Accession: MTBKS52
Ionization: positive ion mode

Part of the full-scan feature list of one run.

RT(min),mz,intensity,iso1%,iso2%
4.71,485.109,3.5e1,-,-
4.72,736.401,1.2e1,-,-
4.74,577.166,2.4e1,-,-
4.74,735.898,1.1e1,-,-
4.75,112.958,1.1e1,-,-
4.75,480.123,1.0e1,-,-
4.77,801.242,3.8e1,-,-
4.77,112.018,2.2e1,-,-
4.77,139.024,1.0e1,-,-
4.78,141.960,4.2e1,-,-
4.78,169.976,1.5e1,-,-
4.79,154.993,1.5e1,-,-
4.79,787.231,9.1e0,-,-
4.80,111.988,1.9e1,-,-
4.82,596.173,1.6e1,-,-
4.82,115.967,1.5e1,-,-
4.82,171.988,1.2e1,-,-
4.83,758.350,3.5e1,-,-
4.83,652.413,1.4e1,-,-
4.85,678.090,4.1e1,-,-
4.85,595.170,2.8e1,-,-
4.85,827.676,1.7e1,-,-
4.85,797.128,1.9e1,-,-
4.85,813.681,1.5e1,-,-
4.85,817.208,1.4e1,-,-
4.86,1541.440,3.8e1,-,-
4.86,813.190,2.3e1,-,-
4.86,428.067,2.2e1,-,-
4.86,1593.408,2.0e1,-,-
4.86,800.861,1.7e1,-,-
4.87,782.669,3.0e1,-,-
4.87,1566.327,1.9e1,-,-
4.88,648.080,4.1e1,-,-
4.88,413.068,4.0e1,-,-
4.88,799.171,3.0e1,-,-
4.88,770.379,1.9e1,-,-
4.88,413.563,1.7e1,-,-
4.88,650.079,1.3e1,-,-
4.88,769.206,1.2e1,-,-
4.88,415.069,1.1e1,-,-
4.88,1257.235,1.0e1,-,-
4.89,649.084,4.7e1,-,-
4.89,785.197,2.8e1,-,-
4.89,413.575,1.6e1,-,-
4.89,414.569,1.2e1,-,-
4.93,111.983,1.7e1,-,-
4.93,171.998,1.1e1,-,-
4.95,207.066,2.0e1,-,-
4.95,117.937,9.1e0,-,-
4.96,355.119,2.2e1,-,-
4.97,579.184,2.2e1,-,-
4.97,273.175,2.0e1,-,-
4.98,100.509,1.5e1,-,-
4.98,117.932,9.5e0,-,-
4.99,258.883,9.1e0,-,-
5.01,112.959,1.8e1,-,-
5.01,419.140,1.1e1,-,-
5.02,189.097,1.7e1,-,-
5.03,145.932,1.4e1,-,-
5.04,594.274,2.2e1,-,-
5.04,638.205,1.4e1,-,-
5.04,570.313,1.1e1,-,-
5.05,115.967,1.6e1,-,-
5.06,128.954,4.9e1,-,-
5.06,589.195,2.3e1,-,-
5.07,141.962,4.3e1,-,-
5.07,596.292,1.3e1,-,-
5.09,184.980,9.1e0,-,-
5.10,112.019,2.3e1,-,-
5.10,169.979,1.5e1,-,-
5.11,171.994,1.7e1,-,-
5.11,154.993,1.2e1,-,-
5.12,307.108,2.6e1,-,-
5.12,317.030,3.2e1,-,-
5.13,552.257,2.2e1,-,-
5.14,839.067,1.1e1,82,-
5.15,787.205,2.8e1,-,-
5.16,393.210,1.8e1,-,-
5.16,156.966,1.2e1,-,-
5.17,117.937,9.1e0,-,-
5.18,799.186,3.6e1,-,-
5.18,145.933,1.6e1,-,-
5.18,112.958,1.2e1,-,-
5.18,588.328,4.4e1,-,-
5.18,157.035,9.1e0,-,-
5.19,111.983,2.1e1,-,-
5.19,110.016,9.8e0,-,-
5.20,139.990,1.0e1,-,-
5.21,236.946,1.0e1,-,-
5.22,141.962,4.5e1,-,-
5.23,115.965,1.8e1,-,-
5.23,289.000,1.4e1,-,-
5.25,169.981,1.8e1,-,-
5.27,861.197,3.4e1,-,-
5.27,139.983,1.5e1,-,-
5.27,100.511,9.1e0,-,-
5.28,877.183,1.0e1,-,-
5.29,1530.293,3.2e1,-,-
5.29,330.073,1.1e1,-,-
5.29,983.245,9.1e0,-,-
5.30,142.964,9.0e0,-,-
5.31,522.250,2.4e1,-,-
5.34,507.123,2.6e1,-,-
5.34,801.233,1.6e1,-,-
5.34,469.050,1.1e1,-,-
5.35,817.418,1.4e1,-,-
5.35,817.739,1.1e1,-,-
5.35,799.179,9.1e0,-,-
5.37,783.134,1.1e1,-,-
5.38,1043.842,1.3e1,-,-
5.38,126.961,1.1e1,-,-
5.40,185.114,1.8e1,-,-
5.41,520.238,1.7e1,-,-
5.42,143.959,1.0e1,-,-
5.42,158.006,8.6e0,-,-
5.43,721.068,2.1e1,-,-
5.43,111.985,2.1e1,-,-
5.45,117.939,1.0e1,-,-
5.45,741.223,9.5e0,-,-
5.45,154.992,1.5e1,-,-
5.46,141.960,3.0e1,-,-
5.46,171.995,1.8e1,-,-
5.47,719.222,3.3e1,64,-
5.47,491.120,1.9e1,-,-
5.47,112.958,1.1e1,-,-
5.49,141.962,3.6e1,-,-
5.49,117.961,1.2e1,-,-
5.49,258.898,9.1e0,-,-
5.50,110.019,1.9e1,-,-
5.50,114.972,9.5e0,-,-
5.51,331.081,3.6e1,-,-
5.51,111.986,2.3e1,-,-
5.51,771.222,2.0e1,-,-
5.52,745.210,4.8e1,-,-
5.52,515.111,1.7e1,-,-
5.52,139.992,9.1e0,-,-
5.53,711.197,3.0e1,32,-
5.53,714.204,2.5e1,-,-
5.54,680.203,1.5e1,-,-
5.54,156.970,1.2e1,-,-
5.55,715.196,1.9e1,-,-
5.56,801.239,3.7e1,-,-
5.56,835.275,9.1e0,-,-
5.57,511.184,1.2e1,-,-
5.58,271.196,1.7e1,-,-
5.58,171.995,1.5e1,-,-
5.62,186.959,4.8e1,-,-
5.62,154.989,1.7e1,-,-
5.62,117.958,1.2e1,-,-
5.63,468.245,1.9e1,-,-
5.63,741.224,1.6e1,-,-
5.63,100.506,1.0e1,-,-
5.64,720.232,2.1e1,-,-
5.65,145.935,1.3e1,-,-
5.66,599.308,2.3e1,-,-
5.67,419.143,1.5e1,-,-
5.67,159.969,1.2e1,-,-
5.67,112.954,1.1e1,-,-
5.67,771.248,2.9e1,-,-
5.67,171.992,1.1e1,-,-
5.69,145.931,1.4e1,-,-
5.70,323.141,4.7e1,-,-
5.70,493.133,1.7e1,-,-
5.70,147.046,1.1e1,-,-
5.72,712.219,1.0e1,-,-
5.72,692.220,1.4e1,-,-
5.73,110.019,1.6e1,-,-
5.74,771.213,4.7e1,39,-
5.74,159.964,1.4e1,-,-
5.74,100.507,1.2e1,-,-
5.75,285.172,2.3e1,-,-
5.76,172.000,1.3e1,-,-
5.77,213.153,3.0e1,-,-
5.77,154.992,1.7e1,-,-
5.82,171.994,1.4e1,-,-
5.82,145.933,1.3e1,-,-
5.82,111.521,1.0e1,-,-
5.83,114.970,1.5e1,-,-
5.84,141.961,4.2e1,-,-
5.84,219.101,1.5e1,-,-
5.84,112.963,1.2e1,-,-
5.85,357.148,3.2e1,-,-
5.85,358.147,1.0e1,-,-
5.87,367.131,4.1e1,-,-
5.87,227.028,1.4e1,-,-
5.87,177.051,1.1e1,-,-
5.88,171.149,1.3e1,-,-
5.89,121.030,9.1e0,-,-
5.89,184.984,9.1e0,-,-
5.89,237.958,4.1e1,-,-
5.89,775.214,1.8e1,-,-
5.90,139.040,3.2e1,-,-
5.90,241.887,1.3e1,-,-
5.92,411.040,1.0e1,-,-
5.94,1279.107,1.4e1,-,-
5.94,1027.330,9.1e0,-,-
5.97,171.994,1.8e1,-,-
5.99,159.967,1.4e1,-,-
6.01,169.981,2.2e1,-,-
6.01,110.019,1.9e1,-,-
